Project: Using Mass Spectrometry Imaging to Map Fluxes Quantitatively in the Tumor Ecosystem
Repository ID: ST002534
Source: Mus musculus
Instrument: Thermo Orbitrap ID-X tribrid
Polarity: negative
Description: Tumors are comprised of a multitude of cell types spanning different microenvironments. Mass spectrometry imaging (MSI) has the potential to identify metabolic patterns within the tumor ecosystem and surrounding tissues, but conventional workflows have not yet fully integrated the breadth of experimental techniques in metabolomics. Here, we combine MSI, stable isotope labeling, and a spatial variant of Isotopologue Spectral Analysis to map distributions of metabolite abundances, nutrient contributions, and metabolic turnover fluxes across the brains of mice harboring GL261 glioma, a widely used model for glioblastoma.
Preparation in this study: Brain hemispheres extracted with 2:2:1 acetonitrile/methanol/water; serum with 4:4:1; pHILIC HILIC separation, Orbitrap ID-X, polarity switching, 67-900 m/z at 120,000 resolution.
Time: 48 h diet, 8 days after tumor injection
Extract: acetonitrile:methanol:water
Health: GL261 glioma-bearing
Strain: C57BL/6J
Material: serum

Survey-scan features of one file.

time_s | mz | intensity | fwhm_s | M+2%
441 | 173.423 | 3.0e3 | 46 | -
441 | 91.050 | 2.9e3 | 29 | -
443 | 125.899 | 1.4e4 | 9 | -
443 | 91.024 | 3.4e3 | 31 | -
445 | 135.028 | 1.7e4 | 11 | -
445 | 207.013 | 1.2e4 | 11 | -
445 | 139.042 | 7.8e3 | 13 | -
445 | 207.015 | 7.1e3 | 13 | -
445 | 213.033 | 7.0e3 | 13 | -
445 | 185.076 | 6.2e3 | 13 | -
445 | 259.023 | 6.2e3 | 9 | -
445 | 213.035 | 4.3e3 | 11 | -
447 | 179.055 | 5.9e4 | 9 | -
447 | 115.003 | 1.3e4 | 13 | -
447 | 185.075 | 1.1e4 | 11 | -
447 | 194.945 | 7.0e3 | 24 | -
447 | 259.020 | 6.8e3 | 11 | -
447 | 118.950 | 4.7e3 | 24 | -
447 | 122.907 | 4.3e3 | 51 | -
447 | 274.019 | 4.2e3 | 38 | -
447 | 152.985 | 4.1e3 | 13 | -
447 | 182.995 | 4.1e3 | 20 | -
447 | 312.889 | 3.9e3 | 24 | -
447 | 272.932 | 3.1e3 | 33 | -
447 | 265.043 | 2.9e3 | 11 | -
450 | 157.124 | 1.0e5 | 74 | -
450 | 116.928 | 7.2e4 | 20 | -
450 | 91.030 | 4.9e4 | 29 | -
450 | 174.946 | 3.3e4 | 22 | -
450 | 234.912 | 1.1e4 | 24 | -
450 | 96.976 | 9.9e3 | 13 | -
450 | 135.030 | 5.8e3 | 9 | -
450 | 314.888 | 5.8e3 | 35 | -
450 | 80.965 | 5.2e3 | 40 | -
450 | 346.984 | 4.8e3 | 24 | -
450 | 216.926 | 4.8e3 | 24 | -
450 | 99.926 | 3.5e3 | 16 | -
450 | 256.896 | 3.5e3 | 44 | -
452 | 256.237 | 1.0e5 | 111 | -
452 | 194.905 | 3.5e4 | 18 | -
452 | 194.938 | 9.0e3 | 27 | -
452 | 294.913 | 5.7e3 | 24 | -
452 | 196.927 | 5.4e3 | 24 | -
452 | 365.050 | 5.3e3 | 55 | -
452 | 256.894 | 4.6e3 | 38 | -
452 | 294.916 | 4.4e3 | 40 | -
452 | 274.904 | 3.5e3 | 33 | -
452 | 195.904 | 3.3e3 | 18 | -
452 | 252.932 | 3.3e3 | 20 | -
452 | 330.899 | 3.2e3 | 22 | -
452 | 346.987 | 3.0e3 | 13 | -
452 | 334.871 | 3.0e3 | 31 | -
452 | 203.834 | 2.9e3 | 85 | -
452 | 234.930 | 2.9e3 | 27 | -
454 | 96.960 | 1.3e5 | 13 | -
454 | 154.947 | 1.0e5 | 16 | -
454 | 293.175 | 4.0e4 | 42 | -
454 | 235.952 | 7.7e3 | 20 | -
454 | 75.962 | 5.6e3 | 22 | -
454 | 336.869 | 5.0e3 | 27 | -
454 | 95.951 | 5.0e3 | 20 | -
454 | 235.954 | 4.7e3 | 15 | -
454 | 92.021 | 4.2e3 | 29 | -
454 | 503.160 | 3.7e3 | 18 | -
454 | 176.928 | 3.2e3 | 22 | -
454 | 252.037 | 3.2e3 | 33 | -
456 | 88.040 | 9.5e3 | 31 | -
456 | 68.996 | 8.8e3 | 42 | -
456 | 232.923 | 6.2e3 | 18 | -
456 | 80.965 | 5.7e3 | 33 | -
456 | 166.956 | 4.5e3 | 24 | -
456 | 351.308 | 3.9e3 | 20 | -
458 | 172.957 | 1.3e5 | 20 | -
458 | 156.945 | 1.3e5 | 13 | -
458 | 154.947 | 1.2e5 | 20 | -
458 | 103.040 | 2.5e4 | 46 | -
458 | 78.960 | 1.3e4 | 18 | -
458 | 176.043 | 1.2e4 | 22 | -
458 | 196.937 | 1.1e4 | 22 | -
458 | 92.035 | 8.0e3 | 15 | -
458 | 99.925 | 7.4e3 | 24 | -
458 | 79.957 | 7.0e3 | 22 | -
458 | 255.224 | 6.0e3 | 15 | -
458 | 90.018 | 4.9e3 | 13 | -
458 | 158.943 | 4.8e3 | 38 | -
458 | 328.025 | 4.7e3 | 24 | -
458 | 134.046 | 4.7e3 | 24 | -
458 | 255.238 | 4.0e3 | 29 | -
458 | 93.045 | 4.0e3 | 20 | -
458 | 188.938 | 3.8e3 | 20 | -
458 | 235.169 | 3.7e3 | 70 | -
458 | 143.071 | 3.6e3 | 97 | -
458 | 221.058 | 3.5e3 | 9 | -
458 | 144.974 | 3.5e3 | 33 | -
458 | 196.929 | 3.3e3 | 51 | -
461 | 116.071 | 2.6e4 | 29 | -
461 | 234.922 | 2.4e4 | 24 | -
461 | 565.044 | 8.3e3 | 11 | -
461 | 100.985 | 7.9e3 | 27 | -
461 | 107.933 | 7.3e3 | 29 | -
